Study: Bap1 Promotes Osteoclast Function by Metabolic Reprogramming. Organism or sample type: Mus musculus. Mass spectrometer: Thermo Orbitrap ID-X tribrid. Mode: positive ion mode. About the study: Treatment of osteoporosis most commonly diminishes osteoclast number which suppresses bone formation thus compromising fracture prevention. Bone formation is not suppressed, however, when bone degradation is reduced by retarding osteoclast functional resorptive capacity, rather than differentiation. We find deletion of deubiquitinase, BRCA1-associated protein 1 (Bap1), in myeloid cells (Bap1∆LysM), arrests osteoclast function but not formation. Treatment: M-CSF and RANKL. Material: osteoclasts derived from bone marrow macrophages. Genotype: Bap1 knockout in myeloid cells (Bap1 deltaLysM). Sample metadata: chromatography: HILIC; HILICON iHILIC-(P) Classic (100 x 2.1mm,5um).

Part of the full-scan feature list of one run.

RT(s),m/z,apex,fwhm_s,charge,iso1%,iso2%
131,167.107,6.4e3,18,-,-,-
131,332.207,6.2e3,11,-,-,-
131,157.097,6.2e3,13,-,-,-
133,164.092,3.4e4,13,-,-,-
133,352.233,3.3e4,50,-,-,-
133,151.061,2.5e4,15,-,-,-
133,239.103,2.4e4,13,-,-,-
133,527.793,1.7e4,22,-,-,-
133,317.146,1.4e4,13,-,-,-
133,187.144,7.7e3,11,-,-,-
133,237.911,7.7e3,13,-,-,-
133,343.211,6.5e3,13,-,-,-
135,330.060,2.4e4,18,-,-,-
135,112.051,1.7e4,20,-,-,-
135,283.175,1.1e4,16,-,-,-
135,233.113,7.5e3,13,-,-,-
135,300.202,5.9e3,15,-,-,-
135,341.196,5.6e3,9,-,-,-
135,103.131,5.4e3,9,-,-,-
137,141.113,7.4e4,14,-,-,-
137,296.043,1.7e4,13,-,-,-
137,251.077,1.5e4,11,-,-,-
137,329.157,1.2e4,9,-,-,-
137,520.232,1.2e4,22,-,-,-
137,359.192,9.5e3,18,-,-,-
137,369.227,8.5e3,15,-,-,-
137,350.217,7.5e3,13,-,-,-
139,344.098,3.0e4,14,-,-,-
139,168.033,1.3e4,20,-,-,-
139,311.185,1.2e4,38,-,-,-
139,410.239,7.4e3,16,-,-,-
140,290.123,7.1e4,13,-,-,-
142,97.076,5.3e4,18,-,-,-
142,256.300,3.7e4,14,-,-,-
142,527.292,2.4e4,29,-,-,-
142,244.154,2.1e4,7,-,-,-
142,169.097,1.7e4,16,-,-,-
144,233.915,4.9e4,36,-,-,-
144,235.913,4.1e4,36,-,-,-
144,130.159,3.6e4,48,-,-,-
